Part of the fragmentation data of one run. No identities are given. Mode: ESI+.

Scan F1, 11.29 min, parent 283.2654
275.1362   71
255.2787   173
246.1706   34
241.1684   180
240.2478   1000
237.3013   244
227.2349   335
226.2427   38
213.2142   756
212.1563   39
206.9583   100
195.1378   167
185.2217   392
177.0861   265
171.1698   253
159.0729   93
157.0137   50
149.0837   103
145.1403   121
137.1102   24
135.0769   195
133.1012   104
101.0153   47
69.0584   278

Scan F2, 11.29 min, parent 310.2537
310.3040   107
310.2535   1000
310.1848   6
310.1630   51
310.1267   5
310.0700   17
309.2813   7
309.2425   122
309.1532   14

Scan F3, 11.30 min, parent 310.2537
296.3233   51
281.3136   57
275.3321   1000
268.2589   300
240.2948   148
239.2950   120
228.2448   170
227.2781   78
226.2644   93
225.2840   64
222.2700   41
214.2678   96
213.1499   121
211.2478   104
207.1853   68
200.1761   49
199.1796   115
185.1043   129
177.2027   155
170.1792   50
163.0823   53
160.1843   43
142.1322   63
123.0749   78
121.0102   155
109.1372   43
108.0254   41
95.1227   108

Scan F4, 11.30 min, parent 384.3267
367.3512   74
366.3582   785
365.3535   1000
356.3778   95
355.3991   82
347.3779   54
342.3976   129
341.3320   96
328.3328   70
327.3486   103
313.3824   64
302.3019   416
288.3213   58
287.2097   85
285.2865   150
271.2733   75
259.3076   297
257.2013   352
243.1956   85
241.1618   57
229.0424   60
211.2330   63
201.1809   63
189.2069   117
177.2026   182
175.1179   84
163.1845   59
135.0565   131

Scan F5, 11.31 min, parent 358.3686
358.4333   14
358.4024   11
358.3684   1000
358.3162   45
358.2535   142
358.2184   19
357.4366   6
357.4213   12
357.3902   11
357.3568   796
357.2477   23

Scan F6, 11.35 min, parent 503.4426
486.3938   1000
485.4358   683
484.3945   202
475.4117   48
471.4320   38
468.5626   32
467.4888   51
461.3577   39
459.4385   50
457.5116   55
447.4665   65
445.3753   169
443.4668   43
421.3745   41
420.3984   64
416.3511   277
415.3108   45
405.4401   35
398.3761   72
397.4474   33
377.3329   49
375.2623   26
373.3110   31
337.3447   42
336.3537   79
305.1529   571
303.1490   58
281.1573   38

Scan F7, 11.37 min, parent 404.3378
387.3140   770
385.2271   85
306.2752   24
283.2773   1000
86.9781   117

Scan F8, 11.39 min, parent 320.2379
306.3594   59
305.2851   47
304.2268   42
303.3125   145
292.2140   74
291.1993   38
278.2445   697
274.2553   68
264.2090   1000
263.2080   309
262.1211   56
250.2146   567
238.2172   361
236.2458   165
225.1324   40
224.1472   173
223.2095   120
222.2274   103
210.2115   259
209.1554   53
208.1342   48
206.2408   41
197.1672   162
196.0933   434
192.2355   59
189.1837   62
121.0482   78
105.0267   150

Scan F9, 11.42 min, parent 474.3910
457.3658   1000
456.4881   385
455.3682   36
446.4264   83
439.4123   52
438.2960   36
432.4080   155
428.4656   29
418.4447   34
416.4936   70
404.3740   27
387.4010   94
340.3104   20
306.2277   28
252.2606   24

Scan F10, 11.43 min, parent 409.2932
392.3012   137
391.3455   1000
390.4441   191
380.4651   37
373.3374   71
367.3283   139
365.3221   53
363.4165   70
353.1228   51
351.4028   64
349.3094   88
343.3642   40
325.3511   35
323.1681   39
321.3004   47
313.2918   66
311.3419   73
309.3156   63
303.1315   38
297.2706   59
279.2563   30
253.1533   37
251.2952   44
231.2308   37
227.1953   39
217.2288   30
203.2432   41
165.0831   32

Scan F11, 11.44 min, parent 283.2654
267.1554   67
266.2952   195
265.2042   1000
255.2973   198
247.2068   158
241.1343   197
240.1966   744
239.2097   403
227.2307   642
226.2168   114
222.8499   149
213.1699   331
212.2310   119
209.2014   50
199.1232   748
185.1786   355
183.1122   120
181.1901   73
177.2134   283
173.1355   220
159.1103   44
157.1612   506
121.1320   125
115.0405   71
108.0393   36
88.8970   42
85.1044   43
69.0307   111

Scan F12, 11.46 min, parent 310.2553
310.2537   1000
275.2746   6

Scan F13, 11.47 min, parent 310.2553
293.3086   1000
292.1559   68
275.2404   419
267.3028   80
254.2460   70
253.2780   37
240.2223   141
239.2445   87
227.0676   58
212.2393   65
211.2149   49
205.2557   49
199.1139   72
198.1154   127
195.1806   41
184.1460   45
170.1841   89
165.1656   47
154.1615   36
149.1702   106
142.1353   88
139.0419   34
128.1070   47
125.1430   48
114.0452   50
111.1281   57
95.1164   36
81.0288   36

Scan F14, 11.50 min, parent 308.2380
291.2542   295
290.2551   245
289.2697   236
281.2353   92
280.2339   63
279.3097   126
273.2451   72
252.1653   1000
251.2285   115
250.2978   79
238.1715   955
237.2675   105
226.2148   57
225.2254   148
224.1645   764
223.1487   214
218.2546   445
211.2194   128
210.1525   226
209.1672   121
198.2184   60
197.1544   136
196.1229   295
176.2281   247
171.0876   151
150.1698   58
143.1457   98
129.1336   148

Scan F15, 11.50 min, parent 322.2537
322.3116   19
322.2533   1000
322.2214   38
322.1614   46
322.0770   18
321.2412   215
321.1549   9

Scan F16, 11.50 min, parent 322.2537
308.3455   225
307.7056   163
305.2476   275
303.2943   729
286.2114   213
280.1982   1000
279.2374   481
276.2828   269
266.2793   421
263.2648   249
257.1941   170
252.2750   536
251.2458   797
249.1908   169
247.1800   165
240.3006   230
234.2856   186
226.1012   256
225.2649   558
223.2783   629
212.2384   242
210.2173   439
209.1082   386
196.1400   598
181.1722   175
158.1046   218
149.1198   161
125.0811   166

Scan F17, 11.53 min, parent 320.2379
303.3121   90
302.3300   265
292.2749   155
291.2022   56
284.3115   59
278.2130   926
277.2577   157
264.2262   1000
263.0445   63
262.2007   71
252.1686   109
250.1950   684
249.2216   138
248.2155   59
245.2850   71
238.1697   302
237.0610   53
236.2793   328
235.2826   130
224.2222   568
222.2665   138
221.2607   204
210.1414   384
209.1757   68
208.2620   77
197.1673   139
196.2294   102
182.1871   71

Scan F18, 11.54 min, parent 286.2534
286.3115   93
286.2536   1000
286.2295   25
286.1595   119
286.1269   12
286.0662   42
285.3321   5
285.2990   405
285.2437   68
285.2217   11
285.1494   24

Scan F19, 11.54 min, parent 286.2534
281.0771   190
279.1586   70
278.1175   67
271.2439   80
269.2122   498
268.3171   783
251.2384   74
250.1944   84
243.2890   112
242.2776   94
240.2188   1000
230.2844   292
229.2639   186
226.2014   155
225.1898   71
209.1869   68
204.2582   63
203.1874   85
202.2216   158
201.0980   62
191.1485   66
186.1400   75
159.1003   151
146.1401   125
141.0874   69
126.1580   67
111.1049   87
88.1229   115

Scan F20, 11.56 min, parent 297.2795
297.3394   6
297.3286   13
297.2799   1000
297.2124   35
297.1523   14
297.0618   11
296.3315   6
296.2935   8
296.2381   271
296.1443   28

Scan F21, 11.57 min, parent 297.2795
279.3000   1000
255.2920   542
241.2214   961
239.2014   174
226.0302   74
215.2292   338
213.2429   890
212.2615   82
201.1789   374
199.2435   822
198.2463   123
197.2178   173
185.1616   337
179.2259   73
173.2232   544
165.0638   203
163.0637   163
159.1344   154
157.1660   167
151.0425   74
145.1782   330
144.0793   103
137.0535   105
135.1792   397
129.0857   82
95.1173   306
83.1140   225
82.0588   109

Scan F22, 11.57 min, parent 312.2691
312.3613   33
312.3254   579
312.2693   1000
312.2401   37
312.2139   7
312.1764   110
312.1426   15
312.0845   37
311.9998   10
311.2964   151
311.2585   362
311.1678   28

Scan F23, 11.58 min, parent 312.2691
295.3692   194
294.3096   1000
293.2639   531
284.3380   134
283.2626   98
277.2366   169
276.3353   368
268.3111   534
265.2976   81
255.1497   200
252.2052   146
247.2993   93
241.2630   201
227.2613   291
223.2155   74
213.1828   134
203.1331   86
202.1723   98
201.2178   82
199.1940   130
190.1035   63
188.2036   82
185.2026   109
159.1485   80
149.0312   140
135.1096   192
110.1113   95
109.1278   149

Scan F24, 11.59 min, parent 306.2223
291.2346   157
290.2911   146
289.1963   251
288.2455   392
287.3034   334
279.2548   71
278.2233   150
276.2283   112
262.0624   144
259.3004   139
250.1943   1000
249.2730   394
247.9439   75
238.2423   83
233.2368   117
224.1845   188
210.2175   645
209.2036   117
208.1447   374
196.1845   249
194.1241   91
193.1983   110
179.2196   111
157.0970   115
151.0933   175
137.1314   80
135.1340   137
125.1009   98

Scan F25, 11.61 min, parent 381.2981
364.3281   162
363.2936   820
362.3117   488
353.3487   167
352.3855   107
345.0596   183
339.2606   82
338.3828   107
325.2759   129
324.1467   111
315.3568   147
285.3369   123
284.2728   116
282.2961   108
281.2598   456
271.0969   89
269.1386   105
265.1847   78
263.2541   99
245.2960   100
233.1502   79
225.2505   100
179.0780   86
177.1731   77
137.0527   81
101.0980   86
100.0715   1000
83.0760   79

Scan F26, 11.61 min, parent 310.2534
293.3380   1000
292.2935   146
291.2283   43
282.2037   40
280.3391   27
275.2429   707
268.2888   48
240.2646   99
239.1157   84
227.1611   27
226.2730   39
225.1430   55
215.2339   41
213.2472   99
199.1557   52
198.1069   119
185.1541   72
182.0994   27
171.1809   68
165.1814   102
164.1257   34
163.1536   48
150.0722   27
137.0934   60
128.1216   67
97.1307   45
95.1313   99
69.0931   55

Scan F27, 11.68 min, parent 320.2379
311.2249   84
303.2054   91
302.1683   270
292.3420   72
278.2096   829
277.2743   59
264.2581   1000
263.3122   86
251.1019   63
250.1779   858
249.2362   176
238.1331   691
236.1775   439
235.2637   115
224.1770   950
222.2312   221
221.2271   120
210.1456   675
209.2564   131
208.1474   149
205.1839   70
197.2155   195
196.1829   277
195.1307   105
194.1251   71
147.1956   56
125.1517   55
97.0722   91

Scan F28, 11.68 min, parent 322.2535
322.3101   12
322.2531   1000
322.1615   40
322.0740   17
321.2404   202
321.1555   7

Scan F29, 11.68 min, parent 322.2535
315.2932   208
308.2842   390
305.2299   160
304.3234   1000
293.3612   128
286.2492   286
280.2319   743
279.3337   638
270.2802   312
266.2155   725
252.2866   519
250.2290   386
240.2242   421
239.2723   293
238.1073   208
237.1721   382
224.1744   455
223.1259   230
211.1096   333
209.2216   112
205.0937   186
200.1881   278
199.1261   94
198.2014   141
196.2511   221
183.0679   92
160.0880   92
121.1329   152

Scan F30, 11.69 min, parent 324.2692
324.2692   1000
242.2476   12

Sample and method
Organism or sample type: Homo sapiens
Acquired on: LTQ Orbitrap Velos
Study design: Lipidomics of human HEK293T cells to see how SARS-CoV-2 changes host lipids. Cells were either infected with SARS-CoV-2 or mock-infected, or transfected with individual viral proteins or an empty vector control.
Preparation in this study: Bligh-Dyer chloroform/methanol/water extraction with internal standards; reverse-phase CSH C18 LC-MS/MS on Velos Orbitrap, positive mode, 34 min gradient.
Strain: HEK293T
Material: cells
Treatment: viral protein NSP5 C145A mutant plasmid
Time: 48 h
Dataset: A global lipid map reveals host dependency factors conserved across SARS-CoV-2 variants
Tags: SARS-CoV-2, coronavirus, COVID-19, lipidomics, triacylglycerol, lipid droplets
